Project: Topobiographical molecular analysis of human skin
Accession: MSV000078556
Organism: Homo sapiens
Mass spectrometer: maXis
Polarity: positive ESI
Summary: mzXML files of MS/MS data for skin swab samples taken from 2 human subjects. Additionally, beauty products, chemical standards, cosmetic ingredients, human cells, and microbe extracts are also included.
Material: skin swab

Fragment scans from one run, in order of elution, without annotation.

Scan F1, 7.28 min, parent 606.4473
strong (>30%): 283.2638
medium (5-30%): 284.2657 311.2941 597.8976 598.3989 599.4053 600.3815 603.3834
weak (<5%): 393.2014 584.2114

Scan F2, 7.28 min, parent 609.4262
strong (>30%): 283.2631 606.4130 606.9153
medium (5-30%): 133.0849 284.2657 597.9044 600.3762 607.4150 607.9219
weak (<5%): 600.8804

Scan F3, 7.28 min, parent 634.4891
strong (>30%): 283.2614 284.2662 311.2952 327.2088 614.4858
medium (5-30%): 133.0841 163.0327 231.1196 309.1769 605.5858

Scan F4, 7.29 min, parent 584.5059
strong (>30%): 283.2632 567.4474
medium (5-30%): 133.0848 177.1124 284.2668 371.2283 568.4490 575.8872 576.3876 578.3694

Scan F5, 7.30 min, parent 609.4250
strong (>30%): 283.2631 606.4171 606.9169
medium (5-30%): 144.0765 177.1101 284.2645 311.2997 598.9136 607.4163 607.9189

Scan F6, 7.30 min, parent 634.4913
strong (>30%): 267.2711 283.2639 284.2650 311.2964 312.2999 632.9108
medium (5-30%): 380.2076 631.4003 631.4930 631.9066

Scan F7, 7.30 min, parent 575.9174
strong (>30%): 283.2628 284.2692
medium (5-30%): 311.2957 371.2401 381.7288 567.3742 568.7010 572.8613 573.3993 573.8525

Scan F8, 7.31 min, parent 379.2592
strong (>30%): 250.0862
medium (5-30%): 105.0341 132.9937 177.0686 203.0795 204.0791 205.0856 232.0743 233.0833 251.0888

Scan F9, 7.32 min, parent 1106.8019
strong (>30%): 283.2635
medium (5-30%): 111.0456 133.0840 284.2681 471.2296 1089.7236
weak (<5%): 129.0535 281.2563 382.2531 772.5817

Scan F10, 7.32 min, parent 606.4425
strong (>30%): 283.2639
medium (5-30%): 133.0848 284.2655 311.2945 598.3815 599.9207 600.4192 603.7255 604.0272 604.0613

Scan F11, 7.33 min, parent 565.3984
strong (>30%): 283.2635 284.2671 562.3856 562.8864
medium (5-30%): 553.8754 554.3778 554.8780 556.3489 556.8502 563.3901

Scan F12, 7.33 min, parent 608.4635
strong (>30%): 133.0844 283.2618
medium (5-30%): 177.1093 284.2630 311.2911 599.9233 600.9104 602.8983 605.3837 606.9059
